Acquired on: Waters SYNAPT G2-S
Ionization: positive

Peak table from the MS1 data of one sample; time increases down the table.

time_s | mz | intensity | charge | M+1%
301 | 219.174 | 2.4e2 | - | -
306 | 383.131 | 1.8e3 | - | -
306 | 112.957 | 1.3e3 | - | -
306 | 214.918 | 5.3e2 | - | -
306 | 316.212 | 5.3e2 | - | -
306 | 287.917 | 5.0e2 | - | -
310 | 235.170 | 1.8e3 | - | -
310 | 167.918 | 1.8e3 | - | -
310 | 236.939 | 1.3e3 | - | -
310 | 181.933 | 1.0e3 | - | -
310 | 141.959 | 9.3e2 | - | -
310 | 131.951 | 7.4e2 | - | -
310 | 149.024 | 6.4e2 | - | -
310 | 290.859 | 5.8e2 | - | -
310 | 222.960 | 4.1e2 | - | -
310 | 279.863 | 3.8e2 | - | -
310 | 197.913 | 3.7e2 | - | -
310 | 143.960 | 2.9e2 | - | -
314 | 245.895 | 1.8e3 | - | -
314 | 133.065 | 1.6e3 | - | -
314 | 218.928 | 1.5e3 | - | -
314 | 117.935 | 1.2e3 | - | -
314 | 300.125 | 8.4e2 | - | -
314 | 187.127 | 4.3e2 | - | -
314 | 131.962 | 3.4e2 | - | -
314 | 247.886 | 3.0e2 | - | -
318 | 208.944 | 1.8e3 | - | -
318 | 191.941 | 1.8e3 | - | -
318 | 233.078 | 1.6e3 | - | -
318 | 130.967 | 1.4e3 | - | -
318 | 124.957 | 5.6e2 | - | -
318 | 193.132 | 5.2e2 | - | -
318 | 196.912 | 4.9e2 | - | -
318 | 111.969 | 3.7e2 | - | -
318 | 116.952 | 3.7e2 | - | -
318 | 288.920 | 3.7e2 | - | -
318 | 177.958 | 2.8e2 | - | -
321 | 203.107 | 1.3e3 | - | -
321 | 142.967 | 1.2e3 | - | -
321 | 144.993 | 9.4e2 | - | -
321 | 269.909 | 9.2e2 | - | -
321 | 168.102 | 3.7e2 | - | -
321 | 431.131 | 3.5e2 | - | -
321 | 188.938 | 3.2e2 | - | -
321 | 567.801 | 3.1e2 | - | -
326 | 528.071 | 2.2e3 | - | -
326 | 126.972 | 1.6e3 | - | -
326 | 159.957 | 1.3e3 | - | -
326 | 182.059 | 8.1e2 | - | -
326 | 149.060 | 5.8e2 | - | -
326 | 107.049 | 5.7e2 | - | -
326 | 331.210 | 4.5e2 | - | -
326 | 282.221 | 3.6e2 | - | -
326 | 174.129 | 2.8e2 | - | -
329 | 115.055 | 2.0e3 | - | -
329 | 401.177 | 1.3e3 | - | -
329 | 193.085 | 5.3e2 | - | -
329 | 138.990 | 5.0e2 | - | -
329 | 270.906 | 4.8e2 | - | -
334 | 181.104 | 8.3e2 | - | -
334 | 137.096 | 6.3e2 | - | -
334 | 217.105 | 4.9e2 | - | -
334 | 150.915 | 3.8e2 | - | -
334 | 246.893 | 3.0e2 | - | -
334 | 261.130 | 2.8e2 | - | -
338 | 239.060 | 8.9e2 | - | -
338 | 309.937 | 7.3e2 | - | -
338 | 373.147 | 6.2e2 | - | -
338 | 405.115 | 5.2e2 | - | -
338 | 223.907 | 4.1e2 | - | -
338 | 255.100 | 3.7e2 | - | -
338 | 426.143 | 3.0e2 | - | -
342 | 124.966 | 4.7e2 | - | -
346 | 415.157 | 6.7e2 | - | -
349 | 452.191 | 2.1e3 | - | -
349 | 223.132 | 1.0e3 | - | -
349 | 205.124 | 8.5e2 | - | -
354 | 143.087 | 1.9e3 | - | -
354 | 157.102 | 1.8e3 | - | -
354 | 117.070 | 1.5e3 | - | -
354 | 478.170 | 1.1e3 | - | -
354 | 473.200 | 1.1e3 | - | -
354 | 425.143 | 9.9e2 | - | -
354 | 479.153 | 6.9e2 | - | -
354 | 245.078 | 6.1e2 | - | -
354 | 153.068 | 5.6e2 | - | -
358 | 451.189 | 1.3e3 | - | -
358 | 427.130 | 1.2e3 | - | -
358 | 245.117 | 7.9e2 | - | -
358 | 327.167 | 6.0e2 | - | -
363 | 165.091 | 2.1e3 | - | -
363 | 247.094 | 1.8e3 | - | -
363 | 401.178 | 1.5e3 | - | -
363 | 239.164 | 1.3e3 | - | -
363 | 467.190 | 1.1e3 | - | -
363 | 211.132 | 6.0e2 | - | -
366 | 413.215 | 1.7e3 | - | -
366 | 435.162 | 1.5e3 | - | -
366 | 477.172 | 1.0e3 | - | -
371 | 263.127 | 2.1e3 | - | -
371 | 233.154 | 2.0e3 | - | -
371 | 381.095 | 1.4e3 | - | -
371 | 370.127 | 8.5e2 | - | -
371 | 121.065 | 7.8e2 | - | -
375 | 307.162 | 2.1e3 | - | -
375 | 105.071 | 2.0e3 | - | -
375 | 119.086 | 1.8e3 | - | -
375 | 107.086 | 1.7e3 | - | -
375 | 309.167 | 1.0e3 | - | -
375 | 215.143 | 8.3e2 | - | -
378 | 177.128 | 2.2e3 | - | -
378 | 229.124 | 2.1e3 | - | -
378 | 161.097 | 2.0e3 | - | -
378 | 165.071 | 1.8e3 | - | -
378 | 203.143 | 1.7e3 | - | -
378 | 183.117 | 1.5e3 | - | -
378 | 553.259 | 1.5e3 | - | -
378 | 185.133 | 1.4e3 | - | -
378 | 433.145 | 1.3e3 | - | -
378 | 137.097 | 1.2e3 | - | -
378 | 173.097 | 1.1e3 | - | -
378 | 155.086 | 1.0e3 | - | -
378 | 187.112 | 9.3e2 | - | -
378 | 189.128 | 8.7e2 | - | -
378 | 301.142 | 5.6e2 | - | -
383 | 290.177 | 2.2e3 | - | -
383 | 139.113 | 2.1e3 | - | -
383 | 137.060 | 2.1e3 | - | -
383 | 319.163 | 2.0e3 | - | -
383 | 249.186 | 1.4e3 | - | -
383 | 471.220 | 1.4e3 | - | -
383 | 322.200 | 1.4e3 | - | -
383 | 462.177 | 1.3e3 | - | -
383 | 171.118 | 1.2e3 | - | -
383 | 393.225 | 1.2e3 | - | -
383 | 213.164 | 7.3e2 | - | -
387 | 441.172 | 1.7e3 | - | -
387 | 209.117 | 1.7e3 | - | -
387 | 130.051 | 1.2e3 | - | -
387 | 499.247 | 1.1e3 | - | -
387 | 349.199 | 1.1e3 | - | -
387 | 275.200 | 9.3e2 | - | -
387 | 363.179 | 9.1e2 | - | -
387 | 425.178 | 8.3e2 | - | -
387 | 249.148 | 8.1e2 | - | -
387 | 203.108 | 6.4e2 | - | -
387 | 273.185 | 6.1e2 | - | -
387 | 351.215 | 5.9e2 | - | -
391 | 263.163 | 2.2e3 | - | -
391 | 481.207 | 2.0e3 | - | -
391 | 179.144 | 1.9e3 | - | -
391 | 337.162 | 1.8e3 | - | -
391 | 319.152 | 1.7e3 | - | -
391 | 221.154 | 1.6e3 | - | -
391 | 483.202 | 1.6e3 | - | -
391 | 229.159 | 1.4e3 | - | -
391 | 411.235 | 1.3e3 | - | -
391 | 261.148 | 1.3e3 | - | -
391 | 169.101 | 8.9e2 | - | -
391 | 205.122 | 8.8e2 | - | -
391 | 335.185 | 8.0e2 | - | -
391 | 243.139 | 7.4e2 | - | -
391 | 295.227 | 6.5e2 | - | -
391 | 367.173 | 5.9e2 | - | -
395 | 277.217 | 2.2e3 | - | -
395 | 391.208 | 1.9e3 | - | -
395 | 163.076 | 1.8e3 | - | -
395 | 135.081 | 1.8e3 | - | -
395 | 293.174 | 1.8e3 | - | -
395 | 247.169 | 1.6e3 | - | -
395 | 382.259 | 1.6e3 | - | -
395 | 163.149 | 1.5e3 | - | -
395 | 315.196 | 1.4e3 | - | -
395 | 109.102 | 1.3e3 | - | -
395 | 163.113 | 1.1e3 | - | -
395 | 551.243 | 7.1e2 | - | -
395 | 373.198 | 6.4e2 | - | -
400 | 279.157 | 2.1e3 | - | -
400 | 147.117 | 2.1e3 | - | -
400 | 467.186 | 1.5e3 | - | -
400 | 433.184 | 1.4e3 | - | -
400 | 339.178 | 1.1e3 | - | -
400 | 429.208 | 1.1e3 | - | -
400 | 125.987 | 1.1e3 | - | -
400 | 236.168 | 1.1e3 | - | -
400 | 415.231 | 8.9e2 | - | -
403 | 193.123 | 1.8e3 | - | -
403 | 539.282 | 1.7e3 | - | -
403 | 481.202 | 1.6e3 | - | -
403 | 299.199 | 1.4e3 | - | -
403 | 307.189 | 1.2e3 | - | -
403 | 461.179 | 9.6e2 | - | -
403 | 263.126 | 7.0e2 | - | -
407 | 321.168 | 2.0e3 | - | -
407 | 118.066 | 1.9e3 | - | -
407 | 281.227 | 1.9e3 | - | -
407 | 483.219 | 1.8e3 | - | -
407 | 443.189 | 1.6e3 | - | -
407 | 521.271 | 1.4e3 | - | -
407 | 401.216 | 1.4e3 | - | -
